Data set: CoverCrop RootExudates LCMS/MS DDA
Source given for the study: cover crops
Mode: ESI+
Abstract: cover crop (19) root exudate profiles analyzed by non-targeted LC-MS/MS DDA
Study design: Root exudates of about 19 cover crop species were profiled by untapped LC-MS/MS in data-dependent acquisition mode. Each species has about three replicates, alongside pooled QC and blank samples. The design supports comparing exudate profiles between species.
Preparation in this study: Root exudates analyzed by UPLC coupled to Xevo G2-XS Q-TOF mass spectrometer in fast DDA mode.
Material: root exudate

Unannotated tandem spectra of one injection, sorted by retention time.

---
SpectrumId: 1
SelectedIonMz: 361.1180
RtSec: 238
mass: [107.048,130.087,146.024,154.089,211.110,230.050,234.160,237.132,238.033,238.905,274.052,276.169,279.160,288.162,298.195,302.059,303.141,303.157,304.133,304.148,307.008,318.070]
height: [247,311,279,311,222,203,378,190,197,418,235,311,222,209,338,184,999,383,254,456,184,222]

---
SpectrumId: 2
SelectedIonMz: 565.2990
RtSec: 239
mass: [120.081,181.079,201.056,209.088,250.113,251.137,268.075,297.170,308.059,325.118,329.072,338.088,348.229,357.092,368.280,434.090,463.234,465.303,466.308,470.724,477.702,529.160]
height: [43,41,85,64,46,52,54,146,43,49,48,71,113,51,92,46,44,999,171,44,59,91]

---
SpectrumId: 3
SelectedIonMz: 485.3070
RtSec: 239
mass: [114.092,115.094,137.059,149.067,227.177,228.156,228.172,241.160,304.206,315.210,322.220,337.201,337.220,341.239,341.255,342.254,355.222,426.199,433.182,467.322,467.340,468.321]
height: [999,133,126,146,228,963,323,190,163,151,146,134,243,491,608,263,343,148,148,174,151,223]

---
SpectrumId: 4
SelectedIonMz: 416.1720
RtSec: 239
mass: [141.104,153.092,177.067,201.057,237.059,266.062,267.082,275.090,279.064,293.044,309.078,317.195,321.038,334.136,339.042,352.091,354.234,372.065,386.188,386.209,399.141,399.170]
height: [260,334,278,510,928,436,417,251,251,999,725,566,427,566,362,306,260,278,390,362,557,482]

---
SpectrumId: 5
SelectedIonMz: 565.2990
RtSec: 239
mass: [86.101,127.068,129.100,161.070,209.084,223.059,223.074,234.083,312.091,319.090,325.103,353.157,364.142,365.289,396.157,400.070,420.102,465.304,466.302,466.319,503.223,548.171]
height: [61,56,58,53,74,75,212,56,61,121,97,72,58,65,68,107,60,999,83,127,60,58]

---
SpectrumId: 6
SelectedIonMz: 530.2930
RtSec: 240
mass: [160.097,204.120,204.129,205.125,220.152,248.150,277.197,281.079,292.175,336.201,337.203,345.231,364.157,380.219,380.237,424.238,424.260,468.276,469.284,502.316,502.337,513.317]
height: [206,243,201,113,141,746,118,88,999,795,174,123,88,246,161,92,271,139,97,250,81,95]

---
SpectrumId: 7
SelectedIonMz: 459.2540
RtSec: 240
mass: [89.060,117.061,133.084,161.064,167.064,167.076,217.048,230.064,249.076,249.088,257.066,297.173,321.093,328.142,357.086,361.131,361.227,378.175,397.129,413.107,436.252,459.254]
height: [999,171,733,117,189,393,156,237,165,198,162,138,123,219,129,144,129,349,280,159,141,201]

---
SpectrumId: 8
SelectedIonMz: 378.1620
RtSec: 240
mass: [79.054,100.108,119.047,136.037,140.110,147.044,147.051,148.054,159.046,161.070,196.138,214.141,232.018,232.158,233.158,266.043,279.095,283.054,296.114,335.152,361.178,378.160]
height: [43,54,68,105,41,999,408,41,67,38,63,159,55,46,59,41,48,44,45,45,93,52]

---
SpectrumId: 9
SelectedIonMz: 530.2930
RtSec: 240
mass: [171.111,204.125,220.155,230.145,232.161,248.141,248.153,264.182,292.176,292.187,293.187,308.207,336.199,336.209,337.206,369.051,380.227,424.246,424.261,468.282,502.327,512.294]
height: [157,728,182,119,107,290,999,218,786,197,98,94,521,187,102,107,390,170,353,155,281,97]

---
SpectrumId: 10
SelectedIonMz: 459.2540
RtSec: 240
mass: [89.060,89.066,117.055,117.096,133.087,134.095,167.070,167.078,173.067,177.054,217.055,246.044,247.064,249.078,249.089,253.094,255.068,264.065,295.065,327.092,373.087,398.181]
height: [725,459,91,117,999,115,143,141,186,141,418,141,91,658,182,96,88,98,103,136,91,162]

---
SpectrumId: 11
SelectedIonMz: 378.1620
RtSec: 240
mass: [91.053,91.059,112.121,119.042,119.050,132.070,147.004,147.044,148.047,160.044,196.132,205.053,214.146,214.154,229.055,232.162,233.072,257.107,267.079,277.028,321.143,361.109]
height: [103,33,71,30,46,55,28,999,152,24,114,49,176,59,30,238,27,24,35,25,31,70]

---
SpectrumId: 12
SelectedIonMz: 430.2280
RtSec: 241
mass: [89.062,91.064,121.062,135.013,161.060,179.079,185.053,191.070,220.099,237.093,254.143,275.174,280.107,280.126,281.131,315.079,348.080,389.177,389.197,403.168,412.247,413.253]
height: [91,84,93,89,93,96,91,374,136,77,184,164,91,121,88,109,98,141,84,93,999,125]

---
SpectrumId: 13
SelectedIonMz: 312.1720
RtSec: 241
mass: [87.043,112.113,114.087,117.091,119.084,133.104,145.096,149.100,151.072,170.074,176.044,181.079,185.133,210.063,211.043,223.005,234.106,267.158,270.942,294.183,296.249,297.103]
height: [739,630,561,342,821,548,999,342,452,411,561,369,452,369,397,411,862,671,397,712,452,575]

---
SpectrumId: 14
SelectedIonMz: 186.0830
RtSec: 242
mass: [55.041,55.057,83.087,84.960,84.968,86.023,88.011,101.021,101.972,115.052,115.061,128.058,136.076,141.047,142.087,144.058,144.073,157.086,170.097,171.097,171.107,172.102]
height: [77,278,999,77,146,331,83,102,138,204,229,163,63,63,86,121,174,262,281,140,330,66]

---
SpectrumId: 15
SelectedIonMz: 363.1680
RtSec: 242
mass: [81.075,93.071,109.097,130.051,139.047,178.087,180.073,218.081,227.877,231.088,234.141,239.095,257.033,258.119,265.102,282.120,299.163,302.212,302.224,305.130,317.058,363.166]
height: [204,241,253,345,290,191,370,179,185,241,235,173,173,179,185,339,207,999,545,185,241,489]

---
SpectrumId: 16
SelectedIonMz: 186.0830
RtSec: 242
mass: [53.040,55.055,83.087,83.092,86.026,87.010,88.077,104.035,105.001,115.054,129.069,131.087,143.074,156.085,157.060,157.076,170.085,170.096,171.054,171.108,171.115,186.084]
height: [36,147,999,235,123,49,27,23,26,87,23,27,46,26,24,23,26,149,68,84,28,24]

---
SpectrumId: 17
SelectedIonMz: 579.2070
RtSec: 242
mass: [115.965,130.048,133.100,170.991,181.089,302.134,314.061,323.142,336.110,365.063,404.126,429.005,431.081,437.327,447.223,468.098,507.212,512.224,531.673,535.199,536.189,561.280]
height: [562,608,452,484,890,452,608,437,562,562,608,952,468,593,733,999,624,624,452,500,811,843]

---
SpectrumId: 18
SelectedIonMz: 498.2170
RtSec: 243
mass: [187.093,214.048,231.073,237.107,256.086,258.221,321.227,326.175,351.950,365.101,367.083,373.058,380.035,385.062,385.081,401.093,409.975,419.142,457.219,462.276,481.268,489.835]
height: [424,383,520,685,548,589,452,465,383,383,616,411,411,411,397,452,356,999,712,383,411,383]

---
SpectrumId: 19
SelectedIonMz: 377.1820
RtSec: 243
mass: [91.054,100.115,115.044,119.049,132.068,147.045,172.135,178.126,192.120,196.129,196.136,214.145,220.280,232.156,360.192,360.229,377.187]
height: [17,24,13,30,42,999,12,36,31,18,38,100,12,72,16,14,30]

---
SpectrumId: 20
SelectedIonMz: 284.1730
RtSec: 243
mass: [73.069,74.006,97.075,98.058,98.064,100.116,108.049,110.070,115.088,125.024,143.082,157.120,168.076,168.086,169.080,193.134,201.859,225.161,225.174,242.052,256.092,270.047]
height: [200,164,127,418,260,246,241,155,168,195,789,186,999,375,218,164,168,468,290,168,250,182]

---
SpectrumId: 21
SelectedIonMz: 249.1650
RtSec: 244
mass: [69.045,70.051,81.067,105.070,107.052,119.094,139.065,142.087,149.129,149.906,149.916,151.123,152.126,152.133,161.123,167.118,167.126,168.121,171.091,189.051,208.093,209.091]
height: [576,46,73,42,116,42,148,61,42,56,43,780,63,63,45,999,391,51,45,171,49,47]

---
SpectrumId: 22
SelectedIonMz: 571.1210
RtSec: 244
mass: [96.048,97.026,101.077,131.061,132.065,142.115,196.133,232.161,235.067,251.077,284.120,299.063,301.217,378.197,394.141,395.118,443.253,527.141,527.167,528.157,530.152,554.206]
height: [191,127,173,150,305,196,150,168,150,137,373,132,141,146,132,232,241,999,895,219,155,137]

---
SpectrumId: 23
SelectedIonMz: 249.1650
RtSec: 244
mass: [69.045,81.071,120.031,123.024,124.094,129.070,145.016,151.122,151.129,152.126,152.136,161.073,167.085,167.119,167.127,168.080,168.121,181.056,188.153,189.042,208.098,232.182]
height: [731,94,67,162,67,67,62,476,207,156,62,59,55,999,274,49,135,90,45,47,109,49]

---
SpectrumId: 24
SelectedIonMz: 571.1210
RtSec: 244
mass: [132.072,178.129,206.101,214.144,283.211,296.153,330.237,414.168,421.182,446.131,470.653,482.977,491.439,496.149,507.237,527.153,528.174,529.134,542.184,548.495,554.226,554.249]
height: [119,226,136,141,149,158,128,328,175,213,128,290,290,247,132,999,448,153,268,192,145,128]

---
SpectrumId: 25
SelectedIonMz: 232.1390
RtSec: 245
mass: [106.065,106.122,107.072,108.079,115.056,144.085,146.096,147.110,149.980,157.088,158.095,160.116,162.127,172.061,172.109,172.118,174.119,188.145,191.017,192.120,192.131,214.157]
height: [740,325,98,89,96,207,194,100,101,98,746,249,999,131,209,138,116,145,113,322,161,372]

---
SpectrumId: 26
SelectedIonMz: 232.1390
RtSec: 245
mass: [106.066,106.118,106.128,119.081,130.118,141.992,146.095,147.099,157.089,158.063,158.093,158.104,158.110,160.114,162.128,162.137,172.107,172.123,192.115,192.124,214.157,214.170]
height: [602,271,433,128,137,160,334,131,141,249,368,634,197,242,999,748,200,311,137,383,575,250]

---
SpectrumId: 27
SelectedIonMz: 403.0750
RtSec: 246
mass: [177.054,201.057,223.046,229.045,229.055,230.055,251.075,253.042,253.058,254.056,263.062,267.058,267.067,281.081,295.052,298.094,307.063,309.071,311.090,323.063,325.072,325.084]
height: [200,556,320,585,234,320,354,273,247,343,245,199,336,379,220,233,366,225,329,999,410,313]

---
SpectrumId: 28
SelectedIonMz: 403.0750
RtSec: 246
mass: [91.057,103.055,131.054,137.066,153.967,191.070,201.057,206.083,227.069,229.045,249.171,253.056,254.058,269.085,281.043,281.098,307.057,318.150,325.071,339.712,367.042,385.224]
height: [342,350,561,342,464,999,965,403,482,683,464,438,309,482,394,333,386,289,517,947,292,421]

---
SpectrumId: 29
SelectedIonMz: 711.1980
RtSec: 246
mass: [143.074,205.052,249.095,270.145,315.124,367.082,378.028,414.924,435.209,467.749,468.210,486.235,519.174,526.088,612.751,644.245,657.080,669.278,670.712,693.315,694.108,711.201]
height: [45,43,55,34,53,29,31,38,40,37,35,35,63,34,37,39,57,44,59,35,29,999]

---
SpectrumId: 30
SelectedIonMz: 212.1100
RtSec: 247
mass: [86.058,86.063,91.053,91.059,91.064,92.056,93.013,93.075,94.043,105.073,110.078,111.080,113.035,121.029,123.005,123.047,125.062,150.131,155.130,168.051,181.097,197.085]
height: [74,78,999,539,214,167,52,74,52,49,54,86,50,74,76,111,250,50,80,56,135,82]

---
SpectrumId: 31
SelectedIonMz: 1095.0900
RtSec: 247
mass: [251.102,279.097,616.553,624.889,630.721,755.755,845.229,898.784,1021.362,1024.065,1024.900,1029.985,1048.733,1049.077,1049.230,1072.239,1086.475,1090.828,1092.185,1092.286,1093.172,1095.090]
height: [221,191,144,156,84,117,84,117,84,96,96,84,99,260,233,108,90,197,120,466,90,999]

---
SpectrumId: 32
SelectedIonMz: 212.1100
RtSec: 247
mass: [68.049,69.000,81.072,88.951,91.054,91.064,109.064,109.074,111.044,115.056,121.031,123.045,125.056,127.081,128.067,129.960,130.012,130.064,135.080,170.038,184.115,197.093]
height: [117,148,194,179,999,145,127,117,212,138,106,162,120,106,133,342,134,159,106,162,127,194]

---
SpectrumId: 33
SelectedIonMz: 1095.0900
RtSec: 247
mass: [251.107,252.112,279.106,426.163,874.529,1024.099,1024.558,1024.593,1024.750,1024.902,1029.264,1048.571,1048.888,1049.074,1049.768,1076.578,1078.570,1085.093,1092.405,1092.592,1092.942,1095.099]
height: [851,408,427,698,466,349,543,851,999,824,563,679,514,553,553,621,475,669,592,835,592,892]

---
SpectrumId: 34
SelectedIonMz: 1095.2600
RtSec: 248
mass: [251.107,398.186,448.775,755.187,908.442,913.786,928.179,1024.079,1043.379,1048.899,1048.948,1049.085,1049.270,1049.371,1049.400,1049.570,1049.604,1069.390,1092.067,1092.262,1092.438,1095.255]
height: [219,165,85,96,91,153,96,85,80,141,240,114,181,73,85,91,203,89,73,201,197,999]

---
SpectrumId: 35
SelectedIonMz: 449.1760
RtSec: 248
mass: [123.047,133.061,159.048,161.058,181.047,191.083,211.171,232.093,249.066,249.077,255.116,263.072,293.058,299.096,313.063,319.212,339.100,343.183,352.097,405.158,405.169,439.208]
height: [165,181,134,158,181,245,168,171,215,999,296,134,151,188,158,155,131,232,215,198,215,138]

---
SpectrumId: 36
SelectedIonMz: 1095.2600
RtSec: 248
mass: [136.078,251.109,279.095,381.158,681.206,830.821,861.252,988.096,1022.314,1029.728,1033.311,1048.585,1048.763,1049.076,1049.399,1057.335,1073.828,1085.765,1086.298,1092.593,1092.927,1095.250]
height: [170,413,140,159,155,148,144,170,133,291,136,140,390,496,353,133,140,322,250,352,155,999]

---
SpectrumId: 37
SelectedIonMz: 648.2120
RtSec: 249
mass: [61.033,165.018,165.028,168.141,168.145,214.146,241.095,296.092,328.100,361.094,407.132,410.173,410.193,544.212,549.283,551.648,560.267,586.223,604.245,605.247,630.205,631.230]
height: [307,178,248,213,508,999,154,154,248,157,408,237,157,156,265,269,203,175,622,489,248,175]

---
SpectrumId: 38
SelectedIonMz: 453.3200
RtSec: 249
mass: [114.089,129.019,166.084,209.169,226.189,227.168,228.153,259.050,308.052,314.128,322.251,323.246,323.260,339.275,340.060,345.129,354.675,357.267,373.260,435.335,436.330,436.346]
height: [83,54,80,379,105,71,80,57,51,119,663,94,62,53,95,67,109,58,55,999,268,184]

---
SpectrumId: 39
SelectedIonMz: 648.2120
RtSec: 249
mass: [132.065,144.053,168.146,171.125,178.118,214.133,214.145,345.098,367.168,372.199,378.176,410.173,459.161,499.322,544.235,544.263,545.222,552.381,604.243,605.252,608.811,611.741]
height: [253,210,200,194,176,202,304,140,164,210,164,179,219,152,204,140,231,346,999,276,143,155]

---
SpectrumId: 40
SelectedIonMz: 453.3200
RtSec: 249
mass: [139.032,147.052,209.166,214.152,227.172,228.163,321.271,322.253,323.247,338.077,339.283,340.259,366.102,395.165,413.158,413.268,435.230,435.333,435.361,436.263,436.333,437.361]
height: [42,49,273,39,141,70,51,471,91,50,58,154,90,72,40,54,43,999,62,70,447,62]

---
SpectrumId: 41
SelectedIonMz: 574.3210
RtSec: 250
mass: [133.089,145.028,177.055,204.120,204.130,248.148,248.165,264.177,292.178,308.206,336.202,380.227,381.225,411.107,424.251,424.269,425.258,468.273,468.289,469.279,528.907,546.342]
height: [84,79,514,257,65,518,135,154,645,70,999,614,152,79,413,137,88,160,122,104,161,234]

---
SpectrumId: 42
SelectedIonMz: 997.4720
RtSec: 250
mass: [204.093,220.076,281.164,288.086,300.134,510.071,567.140,620.341,651.277,733.990,734.195,768.412,810.172,898.749,911.698,920.793,946.255,955.032,967.195,968.860,972.653,997.463]
height: [14,11,11,30,16,20,12,19,12,13,12,47,14,14,16,15,13,19,13,20,12,999]

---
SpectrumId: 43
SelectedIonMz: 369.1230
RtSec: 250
mass: [69.045,81.043,149.062,167.069,185.047,193.046,207.098,208.110,210.004,223.079,235.133,268.096,284.228,292.077,306.103,308.071,308.082,309.079,321.212,323.101,352.087,362.107]
height: [429,565,606,429,454,480,542,442,480,921,555,467,505,532,542,492,454,643,517,999,542,480]

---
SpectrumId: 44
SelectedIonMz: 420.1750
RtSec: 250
mass: [109.068,120.087,164.084,194.075,194.092,234.800,238.072,239.070,243.155,299.188,316.126,329.107,358.205,359.208,374.190,376.203,376.217,379.104,384.201,402.191,403.214,404.203]
height: [94,92,47,49,86,53,999,135,131,67,50,60,58,69,49,71,109,78,72,105,76,77]

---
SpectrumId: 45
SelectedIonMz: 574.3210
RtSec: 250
mass: [137.067,160.096,177.056,204.118,204.127,220.158,248.138,248.150,292.177,293.181,295.100,307.039,334.104,336.180,336.204,337.223,380.230,420.199,424.262,468.276,546.346,546.371]
height: [181,152,598,111,296,85,141,802,923,289,85,108,85,91,999,112,883,156,270,158,217,408]

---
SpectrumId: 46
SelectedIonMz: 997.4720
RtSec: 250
mass: [102.093,269.205,344.136,473.151,603.242,615.153,687.568,726.294,733.280,804.913,806.245,858.681,866.826,867.735,878.276,891.546,941.329,941.382,952.438,971.869,976.384,997.463]
height: [27,27,33,31,39,27,27,92,63,32,27,77,25,28,29,45,49,39,27,28,27,999]

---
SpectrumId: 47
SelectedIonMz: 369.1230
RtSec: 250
mass: [157.109,185.133,191.082,193.048,202.033,218.131,221.050,225.069,229.078,251.196,255.105,264.088,271.075,271.136,305.207,308.065,319.058,323.101,333.198,333.210,334.221,342.102]
height: [503,557,492,814,415,536,568,568,962,546,831,678,404,503,459,448,437,999,782,409,417,415]

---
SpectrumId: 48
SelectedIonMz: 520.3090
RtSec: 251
mass: [87.039,87.050,89.060,91.079,117.090,131.073,133.086,134.083,134.092,177.112,181.089,182.103,223.179,415.248,420.201,421.317,439.321,457.336,457.352,467.236,503.293,503.312]
height: [22,36,591,24,34,39,999,26,43,240,38,37,68,30,28,44,28,113,33,27,33,39]

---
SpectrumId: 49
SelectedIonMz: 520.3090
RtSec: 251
mass: [87.043,89.060,90.062,131.073,133.086,133.094,134.093,175.092,177.113,178.115,200.158,205.156,207.070,223.067,239.144,336.026,415.253,421.306,439.327,457.312,457.334,503.307]
height: [44,563,27,24,999,185,28,34,263,27,54,26,26,25,23,24,24,53,87,45,170,42]

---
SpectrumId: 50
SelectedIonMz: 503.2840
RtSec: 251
mass: [89.062,90.065,99.044,117.052,133.087,144.016,175.151,177.113,177.123,187.147,187.163,219.069,225.084,241.200,265.156,310.038,356.153,431.234,439.323,440.331,467.337,485.332]
height: [985,135,316,107,999,127,206,257,181,117,138,122,105,117,155,110,135,120,127,110,178,189]

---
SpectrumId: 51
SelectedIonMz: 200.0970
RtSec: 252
mass: [58.068,71.931,72.048,72.943,82.031,83.087,83.093,91.063,96.969,100.039,100.044,101.022,119.085,128.072,129.070,130.040,145.066,154.066,154.074,155.088,185.148,186.035]
height: [53,77,150,38,235,242,45,44,39,999,449,48,69,95,47,128,61,63,70,39,46,60]

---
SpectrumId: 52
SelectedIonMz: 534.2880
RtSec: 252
mass: [89.062,89.067,103.038,103.045,131.073,133.088,147.064,163.099,177.058,177.114,178.119,191.094,191.110,207.074,235.119,245.071,353.103,366.197,390.180,395.114,478.224,534.296]
height: [257,64,378,86,138,999,156,65,65,246,64,110,92,101,126,110,65,132,65,86,90,68]

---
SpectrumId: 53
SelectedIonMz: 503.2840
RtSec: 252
mass: [87.044,89.061,99.046,117.053,133.085,133.092,138.061,173.097,177.105,177.127,189.174,224.101,281.119,282.063,313.186,342.052,387.118,454.172,462.200,485.171,485.335,495.250]
height: [202,999,91,108,926,345,71,69,77,67,128,73,71,86,82,118,78,71,69,82,87,84]

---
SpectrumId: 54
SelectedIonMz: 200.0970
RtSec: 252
mass: [55.053,72.044,72.053,82.020,82.027,83.086,83.095,96.963,100.037,100.044,101.042,109.989,115.063,116.924,117.937,127.061,130.040,145.072,145.106,157.098,158.035,182.125]
height: [98,302,63,40,80,168,104,99,999,404,48,44,53,83,65,88,82,38,41,41,81,65]

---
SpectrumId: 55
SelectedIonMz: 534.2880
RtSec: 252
mass: [89.059,103.039,104.048,114.091,116.073,133.087,133.097,135.111,147.063,148.076,163.098,177.106,177.115,191.099,264.061,315.097,357.130,380.154,426.301,492.197,516.276,517.290]
height: [600,999,184,282,205,793,185,147,233,107,138,199,328,214,159,199,300,113,147,123,113,147]

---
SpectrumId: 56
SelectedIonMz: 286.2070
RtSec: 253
mass: [91.060,93.072,97.100,127.060,138.097,144.051,144.081,145.097,151.083,153.069,162.071,168.107,171.091,172.101,183.115,184.995,187.021,204.098,216.043,268.219,268.230,269.246]
height: [87,58,60,64,64,79,54,83,189,112,108,56,104,89,125,56,54,75,77,226,999,131]

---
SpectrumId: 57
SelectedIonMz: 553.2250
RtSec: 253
mass: [71.071,129.067,151.047,187.082,209.088,213.123,226.091,228.071,236.061,278.984,283.166,325.089,345.158,353.077,363.113,384.285,423.139,451.700,469.883,477.179,481.301,495.245]
height: [330,601,387,313,486,346,445,519,445,264,272,338,338,371,313,280,379,288,387,379,437,999]

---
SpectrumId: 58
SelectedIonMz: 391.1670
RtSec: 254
mass: [333.189,334.193]
height: [999,146]

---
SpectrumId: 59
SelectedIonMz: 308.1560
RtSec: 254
mass: [100.115,105.071,109.029,125.022,126.128,135.041,135.051,135.078,149.057,167.028,167.038,167.071,168.046,168.079,177.052,179.039,184.079,191.071,192.075,209.082,210.082,262.181]
height: [46,37,42,72,428,87,55,36,36,51,195,991,43,140,45,38,39,441,58,999,49,50]

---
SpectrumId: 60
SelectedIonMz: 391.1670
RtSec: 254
mass: [333.190,334.192]
height: [999,88]
